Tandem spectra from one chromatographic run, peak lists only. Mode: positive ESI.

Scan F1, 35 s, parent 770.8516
226.9518 100
158.9644 47
90.9773 33
362.9269 20
430.9139 10
294.9402 4

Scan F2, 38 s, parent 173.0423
128.9511 100
105.9353 39
146.9616 32
123.9458 17
88.9691 17
113.9641 12
90.9484 12
149.9612 10
122.0197 6
150.0146 6

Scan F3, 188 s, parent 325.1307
325.1301 100
307.1253 86
261.1123 57
243.1017 50
215.1068 49
289.1084 47
138.0918 43
219.1011 38
127.0758 37
233.1174 37

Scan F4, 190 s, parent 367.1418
349.1332 100
367.1390 90
303.1251 77
322.1390 70
164.0708 66
331.1195 64
285.1132 58
257.1178 51
215.1067 50
321.1382 47

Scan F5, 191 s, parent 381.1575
381.1570 100
363.1506 72
345.1357 54
299.1287 50
364.1413 45
271.1338 42
317.1394 41
229.1229 39
243.1020 36
215.1072 35

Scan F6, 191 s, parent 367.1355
349.1301 100
303.1241 73
331.1195 73
322.1384 70
285.1131 63
321.1364 60
215.1070 56
257.1175 55
275.1290 54
243.1008 50

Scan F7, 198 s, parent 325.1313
325.1274 100
307.1191 75
261.1117 68
289.1078 56
215.1071 52
173.0960 50
233.1169 50
307.1571 47
279.1234 46
289.1440 45

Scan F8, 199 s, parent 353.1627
353.1605 100
335.1531 65
289.1440 61
317.1392 56
335.1140 52
289.1084 47
173.0962 45
215.1071 44
271.1338 43
317.1028 43

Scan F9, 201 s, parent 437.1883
437.1901 100
419.1825 25
373.1310 21
109.0653 19
355.1545 19
401.1596 19
95.0499 17
373.1663 16
285.1131 16
173.0965 15

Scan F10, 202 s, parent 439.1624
421.1443 100
357.1320 85
404.1351 78
403.1408 75
241.1236 73
377.2079 71
375.1468 64
343.1190 63
329.1405 62
95.0501 61

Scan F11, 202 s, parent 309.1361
309.1362 100
291.1266 66
245.1168 66
203.1069 44
157.1012 44
217.1218 43
117.0550 43
189.0913 38
263.1260 37
273.1133 37

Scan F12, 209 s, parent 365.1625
365.1624 100
347.1518 60
301.1442 56
182.0814 55
329.1390 44
157.1016 43
255.1381 43
283.1337 41
203.1065 35
185.0958 35

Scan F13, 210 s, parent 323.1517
323.1521 100
305.1413 55
259.1333 50
287.1295 38
217.1227 36
231.1378 35
171.1168 33
213.1274 32
157.1009 32
145.1014 31

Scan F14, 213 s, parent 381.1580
381.1538 100
317.1394 89
363.1455 80
345.1339 75
299.1282 68
271.1338 54
257.1173 53
335.1509 51
215.1071 49
229.1230 46

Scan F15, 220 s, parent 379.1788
379.1754 100
361.1666 54
315.1597 40
343.1548 39
361.1257 35
297.1490 35
269.1544 28
199.1121 24
287.1286 24
145.1012 23

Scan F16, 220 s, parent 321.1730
321.1717 100
303.1607 53
257.1534 50
303.1246 42
275.1635 41
275.1289 39
257.1181 36
171.1172 36
159.1175 34
145.1013 33

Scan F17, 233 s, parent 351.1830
351.1801 100
315.1595 71
333.1705 62
333.1337 57
287.1284 54
287.1647 52
305.1393 49
269.1546 42
171.1170 38
241.1230 37

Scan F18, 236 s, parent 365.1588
365.1575 100
99.0447 73
347.1501 65
301.1441 51
329.1380 42
319.1551 41
283.1356 40
329.1730 39
301.1804 39
347.1870 39

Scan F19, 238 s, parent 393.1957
393.1916 100
357.1710 38
375.1808 38
329.1389 35
107.0861 34
329.1758 32
255.1385 30
133.1013 30
311.1654 29
375.1426 28

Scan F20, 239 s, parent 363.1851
363.1799 100
345.1707 51
230.1577 50
327.1596 37
299.1650 31
81.0707 29
156.1389 28
317.1756 25
157.1013 23
203.1264 23

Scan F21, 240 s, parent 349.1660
349.1637 100
331.1540 49
285.1490 41
303.1595 34
313.1437 32
257.1543 28
243.1384 28
332.2698 24
109.1013 23
229.1231 23

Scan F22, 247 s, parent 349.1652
349.1639 100
331.1547 55
285.1493 48
331.1910 35
303.1601 32
313.1805 32
145.1013 30
257.1540 28
93.0704 28
157.1019 28

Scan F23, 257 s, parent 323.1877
287.1649 100
305.1753 86
121.1018 70
159.1171 69
133.1014 67
107.0860 62
119.0859 61
93.0706 61
217.1227 60
245.1537 59

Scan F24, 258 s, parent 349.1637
349.1632 100
331.1916 41
331.1546 34
303.1596 30
285.1515 30
313.1808 29
145.1017 29
285.1808 28
107.0860 28
95.0862 27

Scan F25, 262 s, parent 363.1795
363.1793 100
345.1703 37
299.1646 31
317.1741 22
327.1595 20
119.0857 18
171.1175 18
107.0862 17
145.1017 16
271.1693 16

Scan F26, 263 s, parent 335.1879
335.1851 100
317.1757 61
271.1698 42
299.1652 34
133.1017 34
81.0706 31
93.0707 31
157.1015 30
229.1221 30
119.0863 29

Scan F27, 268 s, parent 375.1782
375.1787 100
119.0863 17
357.2073 16
357.1690 12
107.0861 12
95.0501 11
339.1956 11
329.1764 11
97.0654 10
105.0705 10

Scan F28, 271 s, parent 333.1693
333.1687 100
315.1594 32
315.1969 30
119.0859 26
287.1654 25
95.0863 24
159.1175 24
145.1016 22
81.0706 22
121.1018 21

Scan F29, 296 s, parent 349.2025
349.1997 100
331.1910 32
285.1859 26
133.1016 23
99.0444 22
107.0863 22
303.1963 21
257.1544 20
313.1808 19
93.0705 19

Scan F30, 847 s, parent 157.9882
116.9620 100
75.9361 49
134.9726 36
93.9465 21
106.9925 18
125.0028 18
115.9645 17
111.9687 10
97.0081 9
84.9602 6

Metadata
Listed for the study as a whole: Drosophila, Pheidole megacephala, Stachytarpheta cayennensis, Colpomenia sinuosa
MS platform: Q Exactive
Latitude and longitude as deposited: 21.64 N, 158.07 W
Method: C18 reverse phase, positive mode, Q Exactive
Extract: methanol (100%)
Material: seawater dissolved organic matter
Project: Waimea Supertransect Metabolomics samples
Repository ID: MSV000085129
